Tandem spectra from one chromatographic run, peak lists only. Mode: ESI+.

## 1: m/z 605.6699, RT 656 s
M/Z,relative abundance
271.1458,0.048
348.1567,0.036
350.1151,0.042
377.2047,0.241
411.2667,0.041
420.1477,0.036
433.2291,0.215
434.2700,0.146
451.2874,0.565
475.3000,0.209
543.3105,0.081
557.2849,0.039
559.1942,0.036
560.1151,0.050
561.2688,1.000
563.2401,0.048
563.9802,0.040
575.1730,0.040
586.3021,0.109
587.2983,0.343
588.3043,0.221
589.4534,0.044

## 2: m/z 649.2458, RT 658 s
M/Z,relative abundance
207.1227,0.101
292.0817,0.131
317.2203,0.169
319.2001,0.114
334.2123,0.086
335.2057,0.883
336.1478,0.990
337.1219,0.161
350.2580,0.154
354.1352,0.304
508.1337,0.094
520.1396,0.233
560.1319,0.177
601.2503,0.128
618.2895,1.000
619.3058,0.269
628.5953,0.079
629.4780,0.123
629.9954,0.084
630.3337,0.273
631.3021,0.682
632.2424,0.244

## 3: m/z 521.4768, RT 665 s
M/Z,relative abundance
159.1611,0.033
164.9782,0.039
167.0356,0.031
176.9739,0.031
191.0694,0.031
201.0794,0.091
203.1046,0.041
245.1056,0.052
266.1752,0.106
337.2095,0.072
367.2087,1.000
368.2296,0.243
369.2100,0.040
381.1932,0.060
385.2176,0.265
386.1751,0.041
421.1805,0.053
461.2184,0.033
502.3951,0.036
503.2283,0.267
504.2625,0.129
505.1974,0.042

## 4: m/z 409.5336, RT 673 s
M/Z,relative abundance
171.1078,0.065
185.1484,0.095
195.0782,0.103
211.0962,0.064
213.1607,0.297
223.1442,0.094
227.1623,0.089
251.1603,0.142
263.1700,0.118
265.1324,0.108
267.1599,1.000
268.1868,0.219
269.1809,0.066
293.1586,0.064
295.2130,0.201
307.1420,0.119
309.2018,0.534
310.1872,0.129
321.1833,0.312
322.1902,0.069
391.2613,0.224
392.3051,0.065

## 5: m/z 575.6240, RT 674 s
M/Z,relative abundance
386.1460,0.020
393.3347,0.021
411.2260,0.023
455.3511,1.000
456.3674,0.415
457.3411,0.049
471.3137,0.034
495.3252,0.248
496.2994,0.095
555.4036,0.022
556.2562,0.036
557.3627,0.050
558.2834,0.042
559.3312,0.022

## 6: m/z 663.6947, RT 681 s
M/Z,relative abundance
523.4309,0.025
543.3777,1.000
544.3546,0.377
545.3789,0.051
583.3486,0.046
607.3719,0.062
645.3550,0.022

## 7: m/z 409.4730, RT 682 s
M/Z,relative abundance
173.1819,0.103
213.1120,0.118
223.1090,0.099
229.1760,0.139
239.0607,0.123
249.2325,0.128
265.1201,0.139
267.1461,0.473
268.2362,0.179
269.1053,0.108
283.1167,0.118
285.0977,0.154
303.1884,0.101
309.2055,0.194
321.0789,0.102
332.2628,0.101
334.0779,0.169
335.0926,0.125
381.2975,0.110
390.8100,0.101
391.2875,1.000
392.2790,0.391

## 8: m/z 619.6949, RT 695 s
M/Z,relative abundance
226.1004,1.000
320.1467,0.233
321.2032,0.320
322.1559,0.259
332.1332,0.240
438.3171,0.223
467.2033,0.202
499.3383,0.370
500.2750,0.318
502.7802,0.201
518.4277,0.193
544.1590,0.206
559.6736,0.201
560.1753,0.378
561.1847,0.198
574.2474,0.284
600.1135,0.216
600.4543,0.540
601.2972,0.720
602.2815,0.951
603.2483,0.679
604.3845,0.236

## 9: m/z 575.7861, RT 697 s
M/Z,relative abundance
251.1337,0.129
277.0575,0.097
402.1052,0.106
455.2702,0.103
456.2750,0.187
459.2462,0.139
460.2960,0.107
464.2851,0.207
474.2830,0.116
477.2193,0.199
480.2664,0.098
527.4886,0.101
535.1503,0.096
538.2574,0.102
540.2213,0.190
556.3510,0.231
557.3212,0.177
558.3264,1.000
559.3007,0.399
565.3657,0.095
569.2746,0.159
574.2252,0.116

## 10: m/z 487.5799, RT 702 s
M/Z,relative abundance
249.1157,0.462
264.1306,0.336
310.0846,0.251
374.3449,0.311
375.3257,0.469
379.3561,0.285
422.2481,0.274
425.3026,0.244
427.1271,1.000
428.2566,0.282
429.2285,0.317
441.2048,0.299
442.3880,0.465
448.0121,0.280
452.3688,0.249
468.3181,0.781
469.1865,0.378
469.3510,0.398
470.3629,0.353
471.0493,0.345
471.3042,0.833
478.9002,0.257

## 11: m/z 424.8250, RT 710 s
M/Z,relative abundance
185.2303,0.023
225.1038,0.021
231.1948,0.029
255.2566,0.021
282.3179,0.176
283.3288,0.057
286.2931,0.053
299.2291,0.021
311.3409,0.027
312.3707,1.000
313.0595,0.026
313.3658,0.245
323.2322,0.021
368.2719,0.026
403.0991,0.032
405.3484,0.043
406.2595,0.026
407.2261,0.062
407.3836,0.021

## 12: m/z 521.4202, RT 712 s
M/Z,relative abundance
165.0735,0.041
167.0444,0.038
177.0480,0.058
201.1483,0.081
213.0993,0.041
231.1442,0.036
245.0788,0.034
311.1456,0.048
337.1912,0.074
338.2343,0.038
367.2493,1.000
368.2772,0.211
369.2185,0.045
379.2093,0.038
385.2113,0.300
386.1141,0.028
392.3952,0.028
405.0891,0.033
502.2626,0.035
503.2243,0.418
504.1931,0.144
505.2466,0.031

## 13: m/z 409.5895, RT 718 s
M/Z,relative abundance
155.1309,0.030
175.0878,0.032
196.1035,0.037
199.1757,0.039
209.0605,0.031
211.1296,0.453
212.2192,0.071
213.0861,0.050
225.1400,0.037
227.1331,0.034
241.1228,0.036
245.1015,0.030
251.1155,0.081
253.1472,0.058
265.1123,0.054
267.1415,0.059
269.1908,1.000
270.1854,0.157
283.2333,0.028
285.1781,0.068
391.3219,0.188
392.2656,0.047

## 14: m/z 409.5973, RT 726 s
M/Z,relative abundance
123.1335,0.039
187.1677,0.055
199.0600,0.070
209.0638,0.040
211.1478,0.555
212.1681,0.127
225.1545,0.067
241.1776,0.058
245.0314,0.049
249.1711,0.042
251.1733,0.084
253.1526,0.052
265.1594,0.079
267.1089,0.102
269.1797,1.000
270.1631,0.180
284.2111,0.040
285.1707,0.115
321.2546,0.058
391.2513,0.211
392.2618,0.067
393.2751,0.041

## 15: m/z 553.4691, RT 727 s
M/Z,relative abundance
296.1187,0.111
298.1738,0.162
313.2950,0.326
327.1187,0.209
386.1646,0.222
386.6913,0.180
387.1806,0.150
387.6675,0.102
388.1818,0.168
403.1006,0.102
409.2977,0.218
419.1925,1.000
420.1776,0.357
473.1473,0.105
475.2210,0.208
494.0519,0.108
522.2252,0.131
534.0992,0.158
534.3716,0.296
535.2446,0.283
536.4292,0.332
544.7125,0.130

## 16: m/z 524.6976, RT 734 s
M/Z,relative abundance
270.2772,0.764
283.0781,0.113
300.2583,0.207
313.2529,0.800
314.3055,0.258
327.1385,0.147
353.2882,0.105
358.2555,0.177
359.2036,1.000
359.7081,0.420
360.1827,0.391
360.7597,0.155
361.1933,0.126
369.1991,0.102
389.1660,0.096
479.3373,0.814
480.1862,0.150
481.1863,0.213
489.1563,0.106
506.3033,0.134
507.1923,0.137
508.4656,0.178

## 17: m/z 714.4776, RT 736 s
M/Z,relative abundance
210.1739,0.131
334.1592,0.058
378.1512,0.070
412.1831,0.059
433.2935,0.085
434.2504,0.077
439.2015,0.086
451.3182,0.075
452.2326,0.160
459.2809,0.056
640.3409,0.253
641.3113,0.090
668.3207,1.000
669.3141,0.408
670.2777,0.077
694.5818,0.219
695.3289,0.132
695.7037,0.095
696.3979,0.947
697.3423,0.308
697.5298,0.064
712.4609,0.093

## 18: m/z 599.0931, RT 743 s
M/Z,relative abundance
256.2585,0.682
515.2182,0.215
518.2076,0.276
518.7061,0.493
519.2158,0.484
519.7213,0.240
520.1777,0.373
524.1918,0.747
524.6843,0.378
525.6890,0.374
533.1838,0.715
533.7090,0.769
534.1981,0.397
534.7095,0.294
542.2211,0.742
542.6644,0.206
543.1707,0.556
580.7241,0.318
589.2018,0.229
589.6958,1.000
590.1890,0.444
590.6823,0.305

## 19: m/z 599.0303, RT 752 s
M/Z,relative abundance
256.2034,0.458
475.7422,0.341
519.1985,0.569
519.6780,0.388
520.2853,0.324
524.2029,0.571
533.2023,0.572
533.6669,0.569
534.1980,0.414
535.2244,0.360
542.1591,1.000
542.6627,0.507
568.2963,0.375
579.3495,0.667
580.2642,0.461
580.6671,0.378
581.3655,0.703
582.4137,0.410
588.6846,0.382
589.6915,0.503
590.1437,0.666
590.7173,0.341

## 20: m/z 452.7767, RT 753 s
M/Z,relative abundance
172.2136,0.050
184.1104,0.056
310.3458,0.107
312.3860,1.000
313.3531,0.217
314.3348,0.037
381.2627,0.119
434.4015,0.035
435.3078,0.056
436.0887,0.021

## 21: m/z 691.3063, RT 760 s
M/Z,relative abundance
250.0844,0.155
319.1185,0.152
350.1474,0.309
367.3038,0.134
408.3345,0.181
419.1496,0.141
498.2834,0.140
549.5787,0.464
551.5660,0.239
559.4741,0.132
563.2582,1.000
564.3409,0.310
578.2553,0.172
632.4040,0.151
649.3585,0.364
661.3408,0.133
670.3229,0.171
671.4400,0.400
672.4209,0.174
673.5073,0.174
683.4753,0.244
689.4658,0.329

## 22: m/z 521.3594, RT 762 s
M/Z,relative abundance
167.0637,0.051
177.0711,0.042
201.1405,0.048
202.1812,0.042
203.1116,0.049
213.0812,0.053
243.1030,0.040
266.1521,0.039
309.3349,0.040
337.1519,0.042
367.1911,1.000
368.2074,0.222
377.2204,0.064
381.3305,0.051
385.1992,0.202
387.1478,0.050
410.2718,0.039
490.3344,0.050
503.2179,0.295
504.2102,0.144
505.2131,0.059
511.1730,0.051

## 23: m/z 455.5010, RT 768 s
M/Z,relative abundance
172.0842,0.283
200.2404,0.686
319.0845,0.801
326.2407,0.369
330.2720,0.373
394.8658,0.435
396.3934,1.000
397.2112,0.435
409.1588,0.267
413.0802,0.385
413.9596,0.354
419.1270,0.473
425.3342,0.336
427.2849,0.304
432.8169,0.273
435.7113,0.509
436.3336,0.281
438.1162,0.727
438.3273,0.783
447.5230,0.840
451.1870,0.389
453.3872,0.635

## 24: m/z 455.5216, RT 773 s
M/Z,relative abundance
170.9283,0.220
198.1276,0.274
200.1355,0.160
257.1435,0.207
310.2568,0.169
312.3829,0.314
313.3286,0.577
314.3898,0.305
341.0770,0.220
354.3315,0.185
386.2942,0.177
408.3573,0.161
410.3142,0.219
413.0735,0.219
413.3658,0.162
435.0142,0.207
436.3568,1.000
437.2943,0.294
438.0170,0.236
438.3914,0.715
439.4194,0.200
449.6519,0.156

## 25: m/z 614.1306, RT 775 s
M/Z,relative abundance
207.9776,0.106
282.2058,0.052
332.0812,0.108
336.1076,1.000
337.0667,0.089
356.3392,0.065
408.3001,0.053
498.1913,0.052
532.7220,0.057
533.1926,0.070
547.1992,0.059
569.3973,0.051
580.3343,0.102
586.3221,0.220
594.3777,0.322
595.3629,0.211
596.4004,0.083
597.3466,0.087
598.2909,0.059
602.6773,0.063
608.3823,0.154
609.3745,0.152

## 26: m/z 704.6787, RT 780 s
M/Z,relative abundance
232.1679,0.106
250.1375,0.026
350.1724,0.642
351.2031,0.184
368.1801,0.085
369.1514,0.023
477.2467,0.202
478.2952,0.080
479.2543,0.022
577.2822,1.000
578.2760,0.354
579.2600,0.045
684.5767,0.110

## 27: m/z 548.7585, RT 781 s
M/Z,relative abundance
167.0545,0.106
254.0724,0.120
282.3013,0.097
292.3374,0.187
294.2744,1.000
300.2466,0.331
370.2372,0.150
385.1681,0.265
407.7758,0.115
416.2450,0.216
416.7423,0.287
417.7610,0.243
419.1905,0.125
448.2006,0.337
485.1745,0.211
504.2620,0.105
514.0585,0.095
529.4548,0.167
530.1735,0.145
530.4052,0.095
531.1846,0.178
532.4575,0.379

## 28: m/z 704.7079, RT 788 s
M/Z,relative abundance
232.1186,0.107
309.3257,0.053
350.2054,0.659
351.2079,0.198
368.2084,0.103
477.2478,0.208
478.1890,0.071
563.4793,0.060
577.2935,1.000
578.3088,0.414
579.2946,0.102
665.5505,0.083
666.5515,0.067
667.3851,0.054
669.3810,0.054
683.6124,0.348
684.6042,0.492
685.5411,0.158
686.4419,0.077
698.4375,0.126
698.9012,0.046
702.3436,0.057

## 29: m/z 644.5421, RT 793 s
M/Z,relative abundance
273.0890,0.106
285.2310,0.107
329.0809,0.130
332.2662,0.102
333.1569,0.119
364.1100,1.000
365.1156,0.155
366.1105,0.141
463.2769,0.105
464.2258,0.115
516.2706,0.128
527.3576,0.104
598.3658,0.126
599.4339,0.157
608.3778,0.147
614.2675,0.125
624.6740,0.113
625.3244,0.195
626.4129,0.399
627.2792,0.325
628.4713,0.318
636.7369,0.145

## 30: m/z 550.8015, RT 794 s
M/Z,relative abundance
294.2578,0.359
295.2404,0.105
296.3231,0.102
300.3315,0.092
341.3278,0.187
342.2611,0.046
370.2704,1.000
370.7604,0.775
371.2747,0.449
371.7649,0.160
385.2209,0.043
407.7118,0.056
416.7239,0.070
417.2386,0.051
417.7395,0.045
418.2276,0.059
485.4117,0.043
531.2302,0.086
532.2250,0.133
532.5410,0.086
533.3060,0.089
533.4988,0.055

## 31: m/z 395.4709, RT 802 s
M/Z,relative abundance
237.1975,0.084
241.1635,0.114
251.1675,0.219
252.1650,0.068
253.2080,0.078
265.1919,0.064
269.1970,0.444
270.2015,0.082
271.2189,0.152
283.2564,0.072
293.2421,0.379
294.2141,0.080
297.1629,0.075
307.1827,0.133
308.2364,0.070
311.2215,1.000
312.2094,0.288
325.2609,0.175
335.2363,0.065
337.2295,0.058
377.3094,0.984
378.3110,0.259

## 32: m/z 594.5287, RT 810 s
M/Z,relative abundance
184.1134,0.027
196.0628,0.028
266.1396,0.057
278.2210,0.043
279.3302,0.039
280.1747,0.116
296.1316,0.951
297.1686,0.146
298.1635,0.199
299.1781,0.030
312.1514,0.076
314.1162,0.368
315.0359,0.041
418.3086,0.023
526.3905,0.063
527.3438,0.036
540.2961,0.080
541.3602,0.046
558.3081,1.000
559.2826,0.250
576.2910,0.611
577.3140,0.165

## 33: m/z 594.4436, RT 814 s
M/Z,relative abundance
266.0914,0.085
278.1615,0.071
279.1738,0.049
280.1096,0.082
296.1151,0.903
297.0975,0.131
298.1392,0.168
312.1343,0.104
314.1348,0.360
315.1204,0.050
338.3129,0.062
526.2728,0.054
540.2737,0.114
541.2639,0.062
557.5427,0.057
558.3167,0.788
559.3328,0.248
574.4614,0.291
575.4579,0.293
576.3196,1.000
577.3091,0.242
592.4528,0.049

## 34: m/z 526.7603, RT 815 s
M/Z,relative abundance
270.3041,1.000
271.2734,0.233
272.2832,0.023
282.2986,0.054
300.2503,0.136
327.1315,0.049
482.1941,0.021
508.4136,0.100
509.4129,0.022

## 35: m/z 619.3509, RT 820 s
M/Z,relative abundance
283.3003,0.053
300.3547,0.151
301.3229,0.153
309.3420,0.139
320.2538,0.072
336.1293,0.133
337.1660,0.147
337.4042,0.055
338.3466,0.051
360.3408,0.692
361.3227,1.000
362.2883,0.150
364.0673,0.433
365.1405,0.049
599.4915,0.264
600.5980,0.109
601.4316,0.089
602.4663,0.069
603.2755,0.054
614.4285,0.094
615.3776,0.058
617.4207,0.257

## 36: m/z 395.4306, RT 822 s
M/Z,relative abundance
213.1775,0.091
223.1177,0.059
241.1446,0.140
251.1778,0.279
253.1936,0.091
254.2554,0.062
255.1680,0.063
265.1276,0.061
269.1783,0.455
270.2063,0.126
271.1530,0.100
293.2136,0.406
294.2001,0.075
298.1907,0.069
307.2473,0.212
311.1652,0.938
312.1933,0.232
325.2181,0.128
335.2449,0.063
377.2791,1.000
378.3450,0.295
379.2857,0.065

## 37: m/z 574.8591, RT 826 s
M/Z,relative abundance
259.2590,0.088
263.2649,0.050
276.3358,0.133
277.2268,0.064
280.2796,0.264
281.2766,0.040
336.3348,0.025
376.3105,0.106
377.4169,0.024
394.3379,0.079
395.3484,0.022
510.4877,0.048
526.5321,0.047
527.4777,0.030
538.4966,0.480
539.4836,0.263
540.4799,0.043
544.4017,0.040
555.4084,0.021
556.4825,1.000
557.4525,0.385
558.4808,0.091

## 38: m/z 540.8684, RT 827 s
M/Z,relative abundance
282.2900,0.058
284.3207,1.000
285.2848,0.217
300.2607,0.178
301.2771,0.027
522.4778,0.076
523.5217,0.036

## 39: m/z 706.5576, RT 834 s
M/Z,relative abundance
409.2657,0.089
523.2877,0.591
524.2971,0.188
539.3561,0.076
570.3741,0.135
577.2371,0.080
623.3854,0.798
624.3411,0.329
638.3271,0.122
639.3966,0.162
641.3501,0.084
652.4506,0.072
656.3573,0.223
657.4036,0.210
658.3647,0.067
670.3676,0.939
671.3528,0.478
688.3613,1.000
689.0308,0.075
689.3719,0.418
703.5029,0.205
704.3969,0.993

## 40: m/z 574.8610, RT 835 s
M/Z,relative abundance
259.2617,0.122
276.2452,0.132
277.2481,0.072
280.2797,0.260
281.3379,0.051
294.2571,0.068
295.2296,0.030
322.2003,0.036
376.3312,0.136
393.2289,0.024
394.3254,0.075
395.2850,0.029
526.4709,0.045
527.5405,0.038
529.3010,0.046
538.4991,0.481
539.5092,0.249
540.4283,0.023
544.4282,0.038
556.4818,1.000
557.4855,0.373
558.5225,0.075

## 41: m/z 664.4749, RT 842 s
M/Z,relative abundance
314.1001,0.061
384.2961,0.361
450.3346,0.062
523.4975,0.166
549.2758,0.088
551.2753,0.441
552.3065,0.320
553.3346,0.062
603.3846,0.055
605.3461,0.076
607.3032,1.000
608.3120,0.325
609.2882,0.096
615.2875,0.089
617.3787,0.059
619.7802,0.061
629.3255,0.067
644.3583,0.107
645.4105,0.156
646.4836,0.083
647.3661,0.074
662.4080,0.410

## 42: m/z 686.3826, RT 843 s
M/Z,relative abundance
282.2697,0.048
403.2634,0.032
429.2003,0.042
487.2508,0.034
515.4078,0.038
618.2790,0.122
630.5356,0.047
640.2622,0.071
641.2896,0.032
648.5275,0.084
649.4201,0.054
650.2980,0.052
655.3342,0.027
666.6163,1.000
667.6108,0.515
668.3387,0.115
668.6372,0.114
669.3081,0.056
681.4055,0.086
682.5505,0.048
683.4211,0.073
684.4662,0.079

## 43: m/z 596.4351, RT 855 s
M/Z,relative abundance
184.0242,0.032
296.1346,1.000
297.1299,0.116
298.1375,0.057
314.1261,0.102
315.0855,0.028
560.2965,0.184
561.2877,0.057
578.3208,0.201
579.2765,0.036
594.4634,0.027

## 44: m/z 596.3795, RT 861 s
M/Z,relative abundance
296.1508,0.729
297.1371,0.109
299.1502,0.077
314.0759,0.068
327.1707,0.094
340.3084,0.078
343.1784,0.091
368.3605,0.050
549.3003,0.091
550.4276,0.089
551.3578,0.062
560.3334,0.121
560.9504,0.097
561.2458,0.241
576.4954,0.056
578.3329,0.189
578.8635,0.053
579.3135,1.000
580.3099,0.236
580.4800,0.049
594.3284,0.097
594.5186,0.099

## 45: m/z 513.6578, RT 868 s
M/Z,relative abundance
176.9909,0.068
256.1826,0.183
257.2267,0.080
283.2390,0.306
327.0966,0.189
369.1157,0.079
381.2962,0.096
435.0856,0.063
436.2451,0.101
440.4940,0.064
444.1162,0.063
468.3173,0.199
470.3049,0.064
477.1163,0.144
480.3169,0.067
490.8191,0.072
493.2479,0.299
494.2943,0.153
495.4138,0.083
496.3732,0.094
500.3351,0.063
511.4213,1.000

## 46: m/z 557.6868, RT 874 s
M/Z,relative abundance
217.1780,0.254
253.1999,0.314
282.2787,0.401
298.1838,0.293
303.0681,0.339
353.0847,0.378
371.2364,0.658
375.3106,0.267
414.1780,0.361
422.3345,0.257
431.1415,1.000
432.2435,0.692
451.2488,0.322
457.2729,0.337
493.0843,0.304
511.3264,0.747
526.2321,0.323
538.5358,0.642
539.3907,0.796
540.3787,0.367
542.1170,0.313
553.3972,0.545

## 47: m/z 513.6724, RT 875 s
M/Z,relative abundance
228.1952,0.268
255.1719,0.517
256.1585,0.562
257.2247,0.447
312.2777,0.869
327.1176,0.559
368.2845,0.672
369.3396,0.350
381.2406,0.264
389.3228,0.271
395.2837,0.375
417.1156,0.275
436.4373,0.367
444.1349,0.665
452.2731,0.937
453.3344,0.848
467.3322,0.325
471.2789,0.279
484.1905,0.633
494.4162,0.643
495.3494,1.000
496.2570,0.344

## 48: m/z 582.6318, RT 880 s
M/Z,relative abundance
272.0664,0.198
296.1487,1.000
371.1446,0.234
423.2726,0.169
424.2383,0.133
469.3046,0.269
471.2874,0.197
519.6727,0.318
535.2101,0.131
536.1718,0.145
537.2407,0.341
542.5269,0.161
545.4689,0.141
547.4572,0.160
551.1990,0.182
552.2847,0.430
553.3805,0.273
563.3328,0.366
563.6029,0.176
564.5269,0.133
565.3645,0.246
566.2885,0.170

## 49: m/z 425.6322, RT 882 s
M/Z,relative abundance
161.1350,0.304
240.1616,0.259
254.2720,0.185
255.0290,0.269
281.2093,0.341
282.2803,0.155
284.3484,1.000
285.2053,0.188
286.2404,0.271
299.0050,0.235
312.3347,0.512
313.3858,0.245
347.3052,0.180
361.0890,0.517
365.0795,0.260
379.4283,0.212
382.2563,0.182
391.3530,0.342
406.3579,0.250
407.3168,0.710
408.3112,0.835
409.2469,0.448

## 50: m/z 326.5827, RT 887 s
M/Z,relative abundance
126.8656,1.000
147.0528,0.175
213.0527,0.338
241.7718,0.285
271.1466,0.363
284.0533,0.529
284.3237,0.339
312.7708,0.103
321.1141,0.138

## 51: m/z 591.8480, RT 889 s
M/Z,relative abundance
309.3810,1.000
313.1677,0.240
319.3191,0.185
327.3610,0.315
334.2799,0.383
338.2207,0.177
434.3549,0.339
449.2683,0.250
497.2353,0.182
532.2360,0.298
533.3558,0.363
535.3514,0.196
546.3863,0.972
547.4817,0.450
572.3240,0.324
572.6282,0.198
573.2584,0.892
573.4046,0.194
574.4817,0.259
575.2841,0.431
575.6713,0.212
589.3335,0.408

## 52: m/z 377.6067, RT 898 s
M/Z,relative abundance
155.1031,0.060
183.1374,0.121
195.1252,0.068
199.1461,0.060
209.1465,0.069
213.1007,0.076
227.1564,0.078
251.1605,0.388
252.1848,0.083
253.1774,0.227
265.1889,0.081
279.1882,0.077
283.2443,0.139
293.2092,1.000
294.1346,0.168
295.2249,0.093
297.1985,0.123
307.1829,0.230
308.1939,0.084
311.1739,0.077
321.2418,0.061
335.1675,0.068

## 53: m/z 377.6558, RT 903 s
M/Z,relative abundance
183.1401,0.116
185.1557,0.054
197.1557,0.049
199.2056,0.058
209.0924,0.041
213.1550,0.064
223.1580,0.075
227.1155,0.049
237.1666,0.072
239.1897,0.052
251.1733,0.391
252.1908,0.116
253.1766,0.199
265.2013,0.045
269.2381,0.081
279.1773,0.058
283.2594,0.136
293.1998,1.000
294.1888,0.179
297.2242,0.115
307.2435,0.158
308.2133,0.058

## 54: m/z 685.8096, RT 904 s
M/Z,relative abundance
309.3657,0.273
428.2568,0.188
493.4593,0.195
504.2406,0.218
533.3347,0.179
551.3658,0.182
552.2570,0.209
607.5826,0.254
614.6115,0.295
615.2529,0.327
619.6851,0.508
629.3176,0.310
643.4280,0.367
651.4576,0.435
668.2566,0.220
677.3790,1.000
678.3332,0.244
678.7208,0.501
679.5108,0.415
680.3573,0.325
681.6447,0.921
683.3724,0.775

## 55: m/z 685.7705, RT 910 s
M/Z,relative abundance
311.0223,0.552
335.1790,0.381
389.2378,0.393
391.1783,0.371
393.3565,0.633
403.2310,0.316
465.5228,0.338
475.7896,0.326
507.4597,0.280
637.6957,0.293
640.2510,0.760
641.2281,0.352
647.2721,0.466
655.3053,0.365
665.3911,0.394
666.5302,0.357
668.1755,0.451
669.3507,0.663
672.4285,0.419
678.9858,0.355
681.4038,0.528
683.3365,1.000

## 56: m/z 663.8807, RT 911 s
M/Z,relative abundance
495.2641,0.164
496.2779,0.084
551.3082,0.664
552.2657,0.231
553.2676,0.055
607.3141,1.000
608.2667,0.353
609.2579,0.071

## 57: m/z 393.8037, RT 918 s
M/Z,relative abundance
171.0432,0.081
185.1199,0.055
197.0859,0.075
211.1250,0.057
215.1055,0.087
223.0127,0.057
227.0696,0.059
241.1408,0.062
251.1585,0.215
253.1565,0.158
267.1118,0.220
268.1628,1.000
269.1370,0.569
281.1733,0.071
283.1698,0.095
293.2362,0.229
307.2532,0.063
309.1942,0.095
311.2095,0.278
335.1556,0.152
336.1895,0.069
377.2616,0.350

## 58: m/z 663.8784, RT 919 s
M/Z,relative abundance
227.2570,0.028
433.2976,0.045
495.2044,0.100
495.3743,0.033
496.2840,0.054
551.2850,0.646
552.2732,0.231
553.2725,0.039
607.3156,1.000
608.2944,0.386
609.3105,0.049
661.4612,0.044
662.3332,0.068

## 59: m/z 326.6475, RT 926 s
M/Z,relative abundance
184.1754,0.109
186.2285,1.000
213.2406,0.083

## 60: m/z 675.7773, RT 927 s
M/Z,relative abundance
263.0983,0.102
336.1529,0.795
337.1978,0.125
340.1784,0.092
350.1737,0.553
354.2037,0.154
387.1781,0.097
419.1439,0.199
449.2322,0.129
463.2088,0.263
463.3564,0.103
503.3503,0.113
541.3115,0.964
542.2364,0.133
549.2660,0.490
550.2573,0.197
563.2728,1.000
564.2263,0.116
578.4330,0.112
647.2803,0.122
657.3423,0.232
674.0844,0.121

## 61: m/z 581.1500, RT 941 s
M/Z,relative abundance
249.2094,0.065
255.2405,0.063
319.3225,0.148
327.2906,0.149
329.2092,0.071
350.1785,0.089
381.2413,0.140
387.3407,0.060
449.3169,0.099
454.2718,0.073
457.4024,0.160
499.4914,0.077
509.1367,0.096
520.5532,0.078
521.4016,0.080
525.2859,0.079
535.4183,0.177
537.4581,0.061
561.3743,0.081
562.5265,0.117
563.4368,0.102
579.4121,1.000

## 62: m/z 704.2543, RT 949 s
M/Z,relative abundance
232.1062,0.095
285.0880,0.111
350.1434,0.597
351.1778,0.103
368.2271,0.084
389.1418,0.549
390.1101,0.119
419.1700,0.542
420.1662,0.123
477.2842,0.284
569.3362,0.533
570.3296,0.314
571.3414,0.080
577.2847,1.000
578.3403,0.194
579.2932,0.070
673.4500,0.074
685.4171,0.238
686.4516,0.108
698.4073,0.098
700.3934,0.069
701.6282,0.055

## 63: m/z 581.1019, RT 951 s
M/Z,relative abundance
164.8656,0.097
239.0309,0.104
261.1172,0.099
296.1784,0.177
319.2385,0.109
326.4006,0.175
327.2058,0.172
328.2064,0.098
467.2014,0.103
492.4197,0.217
517.4617,0.100
537.1686,0.098
546.1626,0.217
551.3507,0.135
552.5719,0.121
561.2461,0.191
562.5954,0.445
563.3451,0.214
563.6827,0.157
564.1492,0.144
564.3425,0.113
579.4210,1.000

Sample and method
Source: Fungi
Instrument: amaZon X
Preparation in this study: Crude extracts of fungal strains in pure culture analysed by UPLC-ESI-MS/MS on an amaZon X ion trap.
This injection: setting: root endosphere isolate; material: crude extract of pure fungal culture; method: UPLC-ESI-MS/MS, amaZon X
Data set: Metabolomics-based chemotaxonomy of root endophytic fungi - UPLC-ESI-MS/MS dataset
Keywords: Endophytes, Fungi
Accession: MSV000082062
